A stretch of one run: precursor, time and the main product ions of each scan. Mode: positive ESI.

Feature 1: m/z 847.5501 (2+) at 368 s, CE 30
667.6431 ... 69%
666.6396 ... 100%
649.6349 ... 16%
648.6255 ... 23%
630.6135 ... 5%
384.3832 ... 6%
371.2279 ... 5%
327.2018 ... 6%
310.3105 ... 9%
309.2790 ... 8%
308.2656 ... 9%
307.2633 ... 63%
305.2466 ... 9%
300.2893 ... 18%
283.2819 ... 9%
282.2793 ... 48%
264.2690 ... 16%
199.0963 ... 6%
184.0732 ... 14%
177.1119 ... 27%
175.0962 ... 5%
155.0706 ... 8%

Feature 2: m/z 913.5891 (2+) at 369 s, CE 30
831.4946 ... 8%
830.9855 ... 4%
830.4921 ... 4%
419.2283 ... 5%
375.2047 ... 5%
337.3117 ... 4%
333.2811 ... 4%
331.1758 ... 5%
327.2022 ... 8%
310.2823 ... 11%
309.2788 ... 67%
308.2669 ... 12%
307.2632 ... 100%
305.2460 ... 5%
289.2517 ... 7%
283.1742 ... 6%
239.1487 ... 6%
221.1384 ... 8%
177.1121 ... 45%
175.0966 ... 12%
163.0760 ... 4%
155.0710 ... 17%

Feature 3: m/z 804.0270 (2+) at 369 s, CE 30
641.6276 ... 5%
623.6161 ... 21%
415.2516 ... 5%
340.2924 ... 6%
327.2011 ... 9%
309.2780 ... 11%
308.2666 ... 20%
307.2632 ... 100%
305.2478 ... 6%
289.2534 ... 5%
287.1482 ... 7%
283.1758 ... 11%
243.1227 ... 6%
239.1497 ... 6%
226.9438 ... 5%
221.1385 ... 8%
199.0969 ... 5%
185.0768 ... 6%
184.0735 ... 61%
177.1121 ... 46%
175.0967 ... 7%
155.0704 ... 14%

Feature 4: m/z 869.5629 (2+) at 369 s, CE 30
463.2556 ... 5%
415.2537 ... 5%
371.2263 ... 6%
351.2871 ... 6%
327.2013 ... 7%
310.2816 ... 10%
309.2790 ... 51%
308.2677 ... 14%
307.2631 ... 100%
305.2489 ... 5%
289.2527 ... 5%
287.1496 ... 5%
283.1750 ... 9%
243.1220 ... 5%
239.1493 ... 11%
221.1380 ... 6%
199.0967 ... 5%
184.0741 ... 7%
177.1123 ... 42%
175.1480 ... 6%
175.0968 ... 10%
155.0702 ... 19%

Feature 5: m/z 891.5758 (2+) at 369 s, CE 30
809.4896 ... 6%
808.4825 ... 4%
459.2815 ... 4%
419.2327 ... 5%
371.2308 ... 7%
351.2920 ... 4%
331.1757 ... 5%
309.2802 ... 5%
308.2670 ... 14%
307.2632 ... 100%
303.2328 ... 6%
289.2529 ... 7%
283.1751 ... 7%
239.1503 ... 7%
226.9350 ... 7%
221.1389 ... 4%
199.0973 ... 4%
195.1229 ... 4%
184.0730 ... 4%
177.1121 ... 34%
175.0969 ... 7%
155.0708 ... 8%

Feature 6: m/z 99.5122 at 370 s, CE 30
83.0853 ... 43%
72.0446 ... 35%
70.0832 ... 27%
69.0336 ... 100%
58.0766 ... 28%
58.0287 ... 69%

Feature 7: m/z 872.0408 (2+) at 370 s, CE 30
1593.9641 ... 23%
1550.9399 ... 24%
1549.9435 ... 43%
1506.9275 ... 27%
1505.9102 ... 44%
1463.8138 ... 24%
1462.9012 ... 19%
1461.8894 ... 35%
1420.7957 ... 56%
1419.7936 ... 100%
1417.8622 ... 30%
1373.8450 ... 19%
613.3402 ... 39%
569.3147 ... 50%
525.2889 ... 58%
481.2624 ... 58%
437.2360 ... 38%
393.2091 ... 30%
349.1837 ... 25%
309.2785 ... 100%
307.2631 ... 93%
177.1119 ... 21%

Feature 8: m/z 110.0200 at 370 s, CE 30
110.0200 ... 100%
99.0134 ... 3%
98.0137 ... 7%
90.0083 ... 7%
89.0083 ... 16%
88.0043 ... 22%
87.0040 ... 27%
83.9967 ... 2%
82.9965 ... 5%
78.9990 ... 16%
77.9988 ... 51%
69.9936 ... 2%
68.9934 ... 9%
42.0338 ... 13%

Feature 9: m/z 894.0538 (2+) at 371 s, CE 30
1638.9967 ... 20%
1638.0021 ... 26%
1594.9673 ... 20%
1593.9828 ... 38%
1550.9640 ... 21%
1549.9506 ... 44%
1507.8490 ... 25%
1505.9094 ... 33%
1464.8088 ... 49%
1463.8175 ... 99%
1461.8883 ... 25%
1417.8765 ... 20%
613.3413 ... 41%
569.3154 ... 49%
525.2885 ... 59%
481.2617 ... 46%
437.2359 ... 33%
393.2105 ... 28%
349.1832 ... 22%
307.2632 ... 100%
303.2305 ... 21%
177.1122 ... 19%

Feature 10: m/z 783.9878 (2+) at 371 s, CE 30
1417.8569 ... 3%
1373.8464 ... 6%
1329.8115 ... 5%
1288.7069 ... 3%
1287.7198 ... 7%
1285.7899 ... 4%
1244.6931 ... 8%
1243.6890 ... 16%
569.3124 ... 4%
525.2864 ... 6%
481.2615 ... 8%
437.2350 ... 6%
393.2098 ... 3%
311.2951 ... 4%
309.2789 ... 26%
307.2630 ... 12%
184.0733 ... 100%
177.1112 ... 3%

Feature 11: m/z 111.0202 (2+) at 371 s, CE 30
138.9799 ... 8%
133.9745 ... 7%
131.5334 ... 8%
115.9640 ... 12%
111.0201 ... 73%
100.5097 ... 5%
100.0138 ... 4%
99.5122 ... 57%
97.9997 ... 3%
91.5046 ... 8%
91.0090 ... 6%
90.5069 ... 100%
88.0042 ... 24%
83.9967 ... 11%
79.9967 ... 4%
78.9989 ... 39%
69.9936 ... 6%

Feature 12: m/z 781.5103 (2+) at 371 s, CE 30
375.1998 ... 5%
371.2278 ... 5%
333.2765 ... 5%
327.2010 ... 7%
310.2838 ... 5%
309.2786 ... 23%
308.2665 ... 14%
307.2632 ... 100%
305.2473 ... 7%
283.1765 ... 6%
262.2526 ... 11%
243.1238 ... 7%
239.1486 ... 9%
226.9270 ... 8%
221.1384 ... 5%
199.0966 ... 8%
195.1232 ... 6%
184.0730 ... 17%
177.1645 ... 5%
177.1120 ... 39%
175.0964 ... 9%
155.0701 ... 12%

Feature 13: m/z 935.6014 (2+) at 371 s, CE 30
852.5020 ... 5%
415.2529 ... 3%
375.2002 ... 3%
371.2273 ... 4%
351.2902 ... 4%
327.2010 ... 5%
309.2758 ... 6%
308.2664 ... 19%
307.2630 ... 100%
289.2543 ... 6%
287.1486 ... 3%
283.1745 ... 7%
265.1650 ... 3%
239.1487 ... 4%
221.1386 ... 6%
199.0967 ... 3%
178.1151 ... 4%
177.1119 ... 33%
175.0956 ... 8%
155.0702 ... 8%
151.1480 ... 3%

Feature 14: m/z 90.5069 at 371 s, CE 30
44.0495 ... 100%

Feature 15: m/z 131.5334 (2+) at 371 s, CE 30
131.5334 ... 14%
112.0178 ... 11%
111.5218 ... 8%
111.0202 ... 100%
100.5099 ... 6%
99.5122 ... 50%
91.5046 ... 6%
91.0089 ... 3%
90.5069 ... 58%
88.0042 ... 11%
86.0964 ... 42%
78.9989 ... 8%

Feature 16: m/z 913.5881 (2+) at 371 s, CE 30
375.1998 ... 5%
371.2271 ... 5%
351.2898 ... 5%
337.3104 ... 5%
333.2784 ... 4%
331.1754 ... 4%
327.2012 ... 4%
310.2820 ... 10%
309.2788 ... 54%
308.2664 ... 15%
307.2632 ... 100%
289.2524 ... 6%
287.1494 ... 4%
283.1748 ... 6%
243.1235 ... 4%
239.1492 ... 5%
226.9318 ... 4%
221.1392 ... 6%
199.0962 ... 6%
177.1120 ... 36%
175.0967 ... 8%
155.0700 ... 12%

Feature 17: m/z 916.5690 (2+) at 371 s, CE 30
1639.0028 ... 18%
1638.0112 ... 21%
1594.9688 ... 21%
1593.9751 ... 23%
1551.8806 ... 21%
1549.9438 ... 19%
1509.8514 ... 17%
1508.8470 ... 53%
1507.8501 ... 76%
1505.9244 ... 15%
916.5641 ... 100%
657.3654 ... 17%
613.3391 ... 26%
569.3151 ... 41%
525.2888 ... 35%
481.2621 ... 35%
437.2361 ... 27%
393.2089 ... 21%
349.1841 ... 18%
309.2787 ... 33%
308.2665 ... 19%
307.2632 ... 73%

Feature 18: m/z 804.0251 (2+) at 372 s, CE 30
623.6190 ... 16%
371.2268 ... 5%
351.2887 ... 4%
339.2896 ... 4%
331.1757 ... 6%
327.2011 ... 6%
309.2789 ... 14%
308.2665 ... 18%
307.2632 ... 100%
289.2528 ... 6%
287.1495 ... 7%
283.1737 ... 9%
243.1228 ... 5%
239.1493 ... 10%
221.1386 ... 7%
199.0965 ... 5%
195.1229 ... 7%
184.0734 ... 32%
177.1120 ... 41%
175.0967 ... 8%
161.1332 ... 5%
155.0699 ... 11%

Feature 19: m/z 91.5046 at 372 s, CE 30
66.4471 ... 60%
64.8453 ... 74%
56.2158 ... 64%
44.0495 ... 100%
42.0014 ... 61%
40.3241 ... 57%

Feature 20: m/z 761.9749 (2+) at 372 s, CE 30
1200.6643 ... 3%
1199.6605 ... 7%
307.2625 ... 5%
185.0767 ... 14%
184.0732 ... 100%

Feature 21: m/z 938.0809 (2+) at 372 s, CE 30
1683.0221 ... 25%
1682.0325 ... 24%
1639.0068 ... 21%
1637.9954 ... 24%
1596.8843 ... 20%
1595.9126 ... 31%
1594.9879 ... 20%
1593.9650 ... 22%
1553.8754 ... 23%
1552.8726 ... 68%
1551.8739 ... 100%
1549.9386 ... 24%
657.3668 ... 21%
613.3399 ... 34%
569.3148 ... 47%
525.2885 ... 45%
481.2612 ... 40%
437.2353 ... 36%
393.2095 ... 25%
349.1829 ... 23%
307.2628 ... 100%
177.1116 ... 19%

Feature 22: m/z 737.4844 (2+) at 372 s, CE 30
433.2329 ... 14%
371.2289 ... 6%
309.2780 ... 20%
308.2660 ... 14%
307.2631 ... 100%
289.2536 ... 5%
287.1547 ... 5%
283.1767 ... 8%
245.2267 ... 7%
243.1244 ... 7%
239.1491 ... 8%
221.1389 ... 6%
199.0972 ... 10%
195.1238 ... 9%
186.0773 ... 6%
185.0767 ... 7%
184.0737 ... 27%
177.1118 ... 44%
175.0974 ... 9%
161.1322 ... 5%
157.0863 ... 5%
155.0710 ... 8%

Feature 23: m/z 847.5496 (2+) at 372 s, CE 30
667.6429 ... 49%
666.6392 ... 64%
649.6320 ... 9%
648.6274 ... 12%
375.2018 ... 5%
331.1760 ... 5%
327.1994 ... 5%
310.3123 ... 8%
308.2662 ... 14%
307.2632 ... 100%
300.2900 ... 12%
283.2838 ... 5%
283.1758 ... 8%
282.2791 ... 28%
264.2693 ... 11%
239.1488 ... 7%
221.1387 ... 5%
195.1228 ... 5%
184.0738 ... 9%
177.1120 ... 30%
175.0967 ... 8%
155.0701 ... 9%

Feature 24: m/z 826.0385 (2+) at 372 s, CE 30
566.5545 ... 6%
375.2018 ... 6%
331.1752 ... 5%
327.2013 ... 8%
310.2820 ... 6%
309.2787 ... 29%
308.2672 ... 18%
307.2632 ... 100%
289.2525 ... 6%
287.1498 ... 6%
283.1754 ... 7%
262.2534 ... 4%
243.1227 ... 5%
239.1491 ... 9%
221.1384 ... 5%
199.0966 ... 4%
195.1222 ... 5%
184.0734 ... 29%
177.1121 ... 39%
175.0964 ... 10%
157.0862 ... 5%
155.0705 ... 11%

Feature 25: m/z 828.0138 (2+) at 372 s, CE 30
1506.9187 ... 16%
1505.9108 ... 20%
1462.8917 ... 18%
1461.8925 ... 29%
1418.8710 ... 15%
1417.8617 ... 29%
1376.7726 ... 20%
1375.7754 ... 32%
1373.8395 ... 27%
1332.7408 ... 44%
1331.7401 ... 100%
1329.8152 ... 19%
569.3154 ... 31%
525.2888 ... 43%
481.2620 ... 43%
437.2362 ... 32%
393.2114 ... 21%
349.1833 ... 18%
309.2788 ... 53%
307.2634 ... 73%
305.1571 ... 17%
177.1122 ... 15%

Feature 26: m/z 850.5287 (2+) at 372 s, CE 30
1549.9418 ... 20%
1506.9240 ... 25%
1505.9093 ... 28%
1462.8862 ... 25%
1461.8849 ... 30%
1420.7994 ... 23%
1419.8003 ... 33%
1418.8744 ... 19%
1417.8705 ... 24%
1377.7637 ... 21%
1376.7642 ... 65%
1375.7703 ... 100%
613.3401 ... 22%
569.3140 ... 36%
525.2875 ... 48%
481.2618 ... 50%
437.2349 ... 32%
393.2102 ... 25%
349.1826 ... 21%
308.2664 ... 18%
307.2630 ... 87%
305.1576 ... 18%

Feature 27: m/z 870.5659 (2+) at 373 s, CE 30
1696.0400 ... 5%
375.2017 ... 4%
371.2262 ... 4%
337.3117 ... 11%
327.2015 ... 4%
310.2804 ... 11%
309.2776 ... 25%
308.2669 ... 33%
307.2632 ... 100%
289.2517 ... 6%
287.1492 ... 4%
283.1750 ... 7%
243.1227 ... 5%
239.1490 ... 5%
221.1364 ... 6%
199.0967 ... 4%
195.1226 ... 4%
184.0733 ... 4%
178.1159 ... 4%
177.1119 ... 34%
175.0960 ... 8%
155.0706 ... 10%

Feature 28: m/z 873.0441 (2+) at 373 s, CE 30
1594.9784 ... 25%
1550.9528 ... 30%
1506.9205 ... 31%
1464.8293 ... 36%
1463.8624 ... 27%
1462.8954 ... 29%
1421.7876 ... 47%
1420.7958 ... 100%
1419.8043 ... 59%
1418.8560 ... 18%
613.3370 ... 24%
575.5031 ... 20%
569.3137 ... 34%
525.2879 ... 46%
481.2609 ... 44%
437.2352 ... 28%
393.2094 ... 24%
349.1826 ... 21%
309.2784 ... 46%
308.2665 ... 27%
307.2632 ... 83%
305.1571 ... 20%

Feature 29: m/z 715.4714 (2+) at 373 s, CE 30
715.4620 ... 28%
575.5029 ... 7%
341.3057 ... 7%
340.2933 ... 8%
339.2888 ... 21%
313.2720 ... 18%
308.2679 ... 15%
307.2628 ... 100%
306.2802 ... 42%
287.1485 ... 8%
283.1755 ... 6%
282.2797 ... 13%
263.2359 ... 7%
245.2248 ... 6%
243.1224 ... 8%
239.1492 ... 11%
199.0961 ... 7%
195.1230 ... 7%
177.1117 ... 30%
175.0973 ... 7%
155.0706 ... 10%
149.1336 ... 6%

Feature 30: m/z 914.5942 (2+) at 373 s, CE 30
1784.0671 ... 5%
830.9889 ... 4%
830.4916 ... 8%
371.2283 ... 5%
351.2906 ... 5%
337.3104 ... 5%
327.2009 ... 4%
310.2826 ... 12%
309.2784 ... 29%
308.2666 ... 38%
307.2632 ... 100%
289.2517 ... 5%
283.1758 ... 5%
243.1224 ... 4%
239.1497 ... 5%
221.1370 ... 5%
199.0960 ... 4%
178.1155 ... 4%
177.1121 ... 35%
175.0963 ... 7%
157.0859 ... 4%
155.0705 ... 10%

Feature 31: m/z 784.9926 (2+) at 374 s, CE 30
1374.8578 ... 3%
1330.8134 ... 4%
1288.7263 ... 5%
1287.7393 ... 3%
1245.6936 ... 5%
1244.6896 ... 13%
1243.6895 ... 7%
525.2885 ... 5%
481.2617 ... 6%
437.2368 ... 5%
393.2101 ... 3%
310.2823 ... 4%
309.2787 ... 24%
307.2634 ... 8%
185.0771 ... 4%
184.0733 ... 100%

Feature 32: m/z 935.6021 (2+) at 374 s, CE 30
1828.1259 ... 6%
937.6252 ... 5%
935.6024 ... 8%
853.0061 ... 9%
852.5022 ... 10%
351.2894 ... 4%
333.2785 ... 3%
327.2012 ... 5%
309.2781 ... 11%
308.2660 ... 33%
307.2632 ... 100%
289.2533 ... 5%
283.1748 ... 7%
243.1224 ... 4%
239.1492 ... 5%
221.1379 ... 5%
195.1217 ... 3%
178.1161 ... 4%
177.1122 ... 33%
175.0969 ... 7%
157.0862 ... 4%
155.0702 ... 7%

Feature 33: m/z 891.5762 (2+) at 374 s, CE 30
371.2267 ... 4%
351.2899 ... 3%
331.1762 ... 3%
327.2016 ... 5%
309.2780 ... 8%
308.2665 ... 18%
307.2631 ... 100%
289.2518 ... 5%
283.1749 ... 6%
243.1235 ... 3%
239.1492 ... 5%
221.1373 ... 4%
195.1210 ... 3%
177.1121 ... 32%
175.0965 ... 6%
161.1315 ... 3%
155.0704 ... 7%

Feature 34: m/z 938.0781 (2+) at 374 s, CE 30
1726.0490 ... 17%
1682.0242 ... 22%
1638.9899 ... 17%
1637.9957 ... 24%
1596.8889 ... 15%
1595.8954 ... 27%
1594.9728 ... 15%
1593.9700 ... 24%
1552.8716 ... 53%
1551.8701 ... 100%
1549.9386 ... 19%
657.3672 ... 17%
613.3398 ... 28%
569.3154 ... 33%
525.2890 ... 37%
481.2613 ... 33%
437.2343 ... 24%
393.2084 ... 22%
349.1833 ... 14%
308.2661 ... 16%
307.2632 ... 89%
177.1122 ... 14%

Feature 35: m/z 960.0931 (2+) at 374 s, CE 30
1873.1332 ... 16%
1770.0657 ... 20%
1726.0503 ... 23%
1683.0105 ... 16%
1682.0200 ... 22%
1639.9103 ... 27%
1638.9836 ... 16%
1637.9924 ... 26%
1596.8922 ... 54%
1595.8960 ... 99%
1593.9763 ... 18%
743.4886 ... 17%
657.3655 ... 19%
613.3412 ... 31%
569.3157 ... 37%
525.2874 ... 38%
481.2623 ... 31%
437.2358 ... 30%
393.2076 ... 21%
349.1833 ... 17%
308.2668 ... 18%
307.2632 ... 100%

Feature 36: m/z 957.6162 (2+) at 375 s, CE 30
876.5251 ... 3%
876.0208 ... 9%
875.5214 ... 17%
875.0242 ... 5%
874.5170 ... 6%
351.2885 ... 5%
333.2800 ... 5%
327.2016 ... 5%
310.2828 ... 4%
309.2786 ... 25%
308.2666 ... 13%
307.2632 ... 100%
289.2521 ... 6%
283.1774 ... 8%
229.1554 ... 4%
221.1378 ... 4%
199.0969 ... 3%
177.1121 ... 32%
175.0967 ... 6%
155.0703 ... 7%

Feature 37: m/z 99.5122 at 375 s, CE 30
83.0854 ... 37%
82.0653 ... 53%
72.0446 ... 44%
69.0335 ... 100%
58.0291 ... 74%

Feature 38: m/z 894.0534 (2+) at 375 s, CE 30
1638.0044 ... 15%
1594.9695 ... 15%
1593.9657 ... 22%
1550.9449 ... 16%
1549.9431 ... 23%
1508.8489 ... 17%
1507.8463 ... 34%
1506.9294 ... 14%
1505.9137 ... 20%
1464.8162 ... 54%
1463.8198 ... 100%
1461.8979 ... 17%
613.3426 ... 18%
569.3143 ... 28%
525.2877 ... 35%
481.2623 ... 30%
437.2353 ... 24%
393.2088 ... 19%
349.1830 ... 16%
308.2663 ... 15%
307.2631 ... 81%
177.1117 ... 14%

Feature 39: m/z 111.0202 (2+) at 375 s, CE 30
138.9801 ... 7%
133.9747 ... 6%
131.5334 ... 7%
115.9640 ... 12%
111.0202 ... 72%
100.5098 ... 7%
100.0138 ... 4%
99.5122 ... 58%
97.9997 ... 3%
91.5045 ... 9%
91.0079 ... 5%
90.5069 ... 100%
88.0042 ... 23%
83.9968 ... 12%
79.9966 ... 4%
78.9990 ... 43%
69.9936 ... 7%

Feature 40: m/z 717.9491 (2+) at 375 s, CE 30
1417.8572 ... 8%
1285.7815 ... 12%
1241.7561 ... 11%
1197.7268 ... 9%
1156.6395 ... 11%
1155.6351 ... 25%
1112.6127 ... 20%
1111.6102 ... 50%
577.5192 ... 100%
576.5081 ... 8%
481.2627 ... 12%
437.2376 ... 15%
393.2093 ... 10%
314.2763 ... 16%
313.2729 ... 25%
308.2998 ... 9%
307.2793 ... 28%
306.2795 ... 32%
303.2314 ... 17%
299.2580 ... 19%
282.2781 ... 11%
184.0733 ... 71%

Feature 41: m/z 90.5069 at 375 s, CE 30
72.0809 ... 5%
44.0495 ... 100%

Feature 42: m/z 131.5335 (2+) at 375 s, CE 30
138.9801 ... 3%
131.5334 ... 12%
112.0178 ... 12%
111.5218 ... 9%
111.0201 ... 100%
100.5098 ... 6%
100.0140 ... 3%
99.5122 ... 53%
91.5046 ... 8%
91.0089 ... 4%
90.5069 ... 70%
88.0042 ... 10%
86.0964 ... 37%
78.9989 ... 11%
69.9936 ... 3%

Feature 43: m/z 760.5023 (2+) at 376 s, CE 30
307.2632 ... 5%
184.0733 ... 100%

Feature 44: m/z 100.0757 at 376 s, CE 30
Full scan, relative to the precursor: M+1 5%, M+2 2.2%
100.0756 ... 100%
59.0604 ... 3%

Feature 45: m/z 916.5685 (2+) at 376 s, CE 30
1638.9939 ... 16%
1638.0050 ... 17%
1594.9689 ... 17%
1593.9774 ... 21%
1552.8687 ... 21%
1551.8866 ... 31%
1550.9545 ... 18%
1549.9441 ... 19%
1509.8458 ... 24%
1508.8461 ... 70%
1507.8477 ... 100%
1505.9277 ... 16%
613.3391 ... 19%
569.3146 ... 34%
525.2884 ... 35%
481.2614 ... 34%
437.2352 ... 24%
393.2094 ... 21%
349.1836 ... 19%
309.2784 ... 15%
308.2668 ... 19%
307.2632 ... 91%

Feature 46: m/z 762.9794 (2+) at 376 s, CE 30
1506.9224 ... 5%
1374.8502 ... 5%
1330.8063 ... 7%
1286.7882 ... 6%
1245.6866 ... 5%
1244.6949 ... 14%
1243.7006 ... 7%
1242.7549 ... 4%
1201.6627 ... 9%
1200.6639 ... 25%
1199.6693 ... 11%
525.2893 ... 6%
481.2604 ... 9%
457.2327 ... 12%
437.2362 ... 8%
393.2110 ... 4%
308.2655 ... 6%
307.2628 ... 16%
305.1563 ... 4%
186.0777 ... 6%
185.0769 ... 19%
184.0733 ... 100%

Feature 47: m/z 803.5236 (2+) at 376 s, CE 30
623.6165 ... 10%
622.6147 ... 13%
331.1736 ... 3%
327.2019 ... 4%
309.2780 ... 4%
308.2663 ... 13%
307.2631 ... 100%
289.2518 ... 5%
287.1494 ... 6%
283.1764 ... 7%
263.2369 ... 3%
245.2263 ... 4%
243.1230 ... 4%
239.1487 ... 7%
221.1397 ... 6%
199.0965 ... 4%
195.1221 ... 5%
184.0734 ... 15%
177.1121 ... 29%
175.0963 ... 6%
155.0700 ... 7%
151.0971 ... 3%

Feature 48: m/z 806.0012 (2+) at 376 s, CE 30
1593.9814 ... 10%
1462.8909 ... 12%
1461.8948 ... 16%
1418.8568 ... 14%
1417.8639 ... 23%
1374.8351 ... 10%
1373.8447 ... 22%
1332.7452 ... 22%
1331.7382 ... 48%
1329.8118 ... 20%
1288.7168 ... 51%
1287.7142 ... 100%
1285.7898 ... 10%
569.3137 ... 17%
525.2870 ... 28%
481.2623 ... 29%
437.2353 ... 25%
393.2095 ... 17%
349.1835 ... 17%
307.2632 ... 77%
305.1571 ... 14%
184.0736 ... 16%

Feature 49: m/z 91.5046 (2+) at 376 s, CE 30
144.7746 ... 72%
137.8123 ... 65%
118.8795 ... 86%
97.2020 ... 76%
72.1310 ... 73%
72.0060 ... 82%
66.3154 ... 81%
65.0998 ... 96%
63.1371 ... 80%
54.3609 ... 72%
45.0529 ... 100%

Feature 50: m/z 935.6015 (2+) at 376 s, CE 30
1829.1201 ... 15%
1726.0466 ... 15%
1682.0239 ... 23%
1638.9897 ... 16%
1638.0101 ... 22%
1596.8792 ... 17%
1595.8981 ... 24%
1593.9849 ... 23%
1552.8743 ... 52%
1551.8726 ... 93%
1549.9366 ... 17%
937.6115 ... 48%
613.3397 ... 22%
569.3146 ... 36%
525.2886 ... 34%
481.2627 ... 26%
437.2359 ... 23%
393.2104 ... 20%
349.1836 ... 15%
308.2662 ... 14%
307.2631 ... 100%
177.1116 ... 14%

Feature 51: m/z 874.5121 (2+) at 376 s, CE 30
1727.0345 ... 1%
1726.0553 ... 2%
1422.7889 ... 1%
1421.8149 ... 1%
1420.8351 ... 1%
874.5185 ... 100%
694.6704 ... 1%
576.5059 ... 1%
310.2794 ... 1%
309.2794 ... 2%
308.2668 ... 1%
307.2628 ... 3%
177.1116 ... 1%

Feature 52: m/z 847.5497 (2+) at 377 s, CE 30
667.6424 ... 25%
666.6378 ... 34%
649.6313 ... 4%
648.6270 ... 8%
371.2282 ... 4%
331.1748 ... 4%
327.2000 ... 5%
310.3097 ... 4%
309.2788 ... 5%
308.2661 ... 12%
307.2632 ... 100%
300.2909 ... 6%
289.2532 ... 6%
287.1489 ... 4%
283.1751 ... 7%
282.2790 ... 16%
264.2679 ... 4%
239.1481 ... 6%
184.0736 ... 4%
177.1120 ... 27%
175.0959 ... 5%
155.0700 ... 7%

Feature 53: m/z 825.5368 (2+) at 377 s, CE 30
375.1979 ... 3%
351.2892 ... 5%
331.1744 ... 4%
327.1984 ... 5%
309.2788 ... 10%
308.2667 ... 14%
307.2632 ... 100%
289.2534 ... 5%
287.1490 ... 4%
283.1760 ... 6%
245.2261 ... 5%
243.1228 ... 5%
239.1489 ... 7%
221.1382 ... 3%
199.0964 ... 5%
195.1226 ... 4%
185.0765 ... 5%
184.0734 ... 32%
177.1121 ... 30%
175.0971 ... 5%
161.1332 ... 3%
155.0706 ... 8%

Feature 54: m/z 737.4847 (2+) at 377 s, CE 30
433.2345 ... 5%
419.2298 ... 4%
375.2027 ... 5%
371.2264 ... 4%
331.1748 ... 7%
309.2787 ... 14%
308.2669 ... 19%
307.2631 ... 100%
287.1485 ... 7%
283.1747 ... 8%
263.2374 ... 6%
243.1227 ... 8%
239.1489 ... 12%
221.1387 ... 4%
199.0962 ... 7%
195.1218 ... 8%
185.0768 ... 5%
184.0731 ... 14%
181.0865 ... 4%
177.1119 ... 32%
175.0966 ... 6%
155.0702 ... 10%

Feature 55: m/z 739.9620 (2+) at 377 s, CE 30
1462.8844 ... 9%
1461.8899 ... 13%
1329.8109 ... 14%
1286.7782 ... 8%
1285.7910 ... 19%
1241.7710 ... 13%
1200.6572 ... 20%
1199.6617 ... 48%
1197.7312 ... 10%
1156.6372 ... 35%
1155.6351 ... 84%
1067.5759 ... 7%
525.2874 ... 16%
481.2608 ... 22%
437.2362 ... 21%
393.2097 ... 14%
349.1835 ... 10%
309.2787 ... 41%
307.2628 ... 50%
306.2792 ... 100%
305.1559 ... 10%
261.1310 ... 8%

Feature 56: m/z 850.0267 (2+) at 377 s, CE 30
1549.9462 ... 15%
1505.9172 ... 20%
1462.8857 ... 12%
1461.8915 ... 20%
1420.7902 ... 20%
1419.7955 ... 39%
1417.8617 ... 15%
1376.7622 ... 48%
1375.7679 ... 100%
1373.8396 ... 12%
613.3395 ... 10%
569.3149 ... 18%
525.2878 ... 26%
481.2615 ... 26%
437.2361 ... 20%
393.2096 ... 16%
349.1836 ... 15%
309.2776 ... 12%
308.2666 ... 11%
307.2632 ... 73%
305.1572 ... 12%
177.1120 ... 10%

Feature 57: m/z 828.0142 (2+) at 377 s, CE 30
1505.9142 ... 14%
1462.8943 ... 11%
1461.8923 ... 20%
1418.8577 ... 11%
1417.8623 ... 17%
1376.7627 ... 20%
1375.7694 ... 36%
1373.8407 ... 15%
1332.7434 ... 42%
1331.7408 ... 100%
1329.8090 ... 9%
569.3137 ... 15%
525.2879 ... 24%
481.2616 ... 24%
437.2354 ... 19%
393.2094 ... 13%
349.1823 ... 13%
309.2781 ... 14%
308.2671 ... 11%
307.2630 ... 65%
305.1572 ... 10%
177.1120 ... 9%

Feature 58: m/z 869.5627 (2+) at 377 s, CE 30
787.4702 ... 4%
419.2268 ... 3%
375.2004 ... 4%
371.2281 ... 3%
351.2883 ... 4%
331.1761 ... 4%
327.2009 ... 4%
309.2788 ... 10%
308.2659 ... 12%
307.2630 ... 100%
289.2521 ... 4%
283.1748 ... 6%
243.1228 ... 3%
239.1487 ... 6%
221.1387 ... 4%
195.1226 ... 3%
177.1123 ... 29%
175.0963 ... 6%
155.0708 ... 7%

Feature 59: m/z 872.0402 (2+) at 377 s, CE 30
1593.9712 ... 16%
1550.9392 ... 12%
1549.9420 ... 20%
1506.9194 ... 12%
1505.9158 ... 18%
1464.8165 ... 17%
1463.8213 ... 32%
1462.8934 ... 11%
1461.8912 ... 18%
1420.7898 ... 47%
1419.7936 ... 100%
1417.8690 ... 14%
569.3135 ... 19%
525.2877 ... 27%
481.2620 ... 28%
437.2359 ... 24%
393.2095 ... 16%
349.1832 ... 14%
309.2789 ... 14%
308.2665 ... 14%
307.2632 ... 78%
305.1570 ... 12%

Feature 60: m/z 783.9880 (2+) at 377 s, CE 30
1550.9554 ... 4%
1418.8698 ... 4%
1374.8392 ... 5%
1330.8138 ... 6%
1289.7244 ... 6%
1288.7175 ... 13%
1287.7305 ... 8%
1286.7949 ... 4%
1245.6938 ... 10%
1244.6915 ... 26%
1243.6917 ... 15%
525.2869 ... 5%
481.2632 ... 7%
437.2359 ... 6%
393.2098 ... 5%
349.1843 ... 4%
309.2788 ... 8%
308.2665 ... 6%
307.2632 ... 16%
305.1571 ... 3%
185.0770 ... 4%
184.0733 ... 100%

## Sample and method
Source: Lacticaseibacillus casei
Instrument: Thermo Orbitrap Exploris 120
Genotype: wild type
Dose: 1.5 mM
Material: bacterial cells
Treatment: hydrogen peroxide oxidative stress
Method: positive ion mode, reversed phase
Time: 2 hours
Medium: MRS
Study: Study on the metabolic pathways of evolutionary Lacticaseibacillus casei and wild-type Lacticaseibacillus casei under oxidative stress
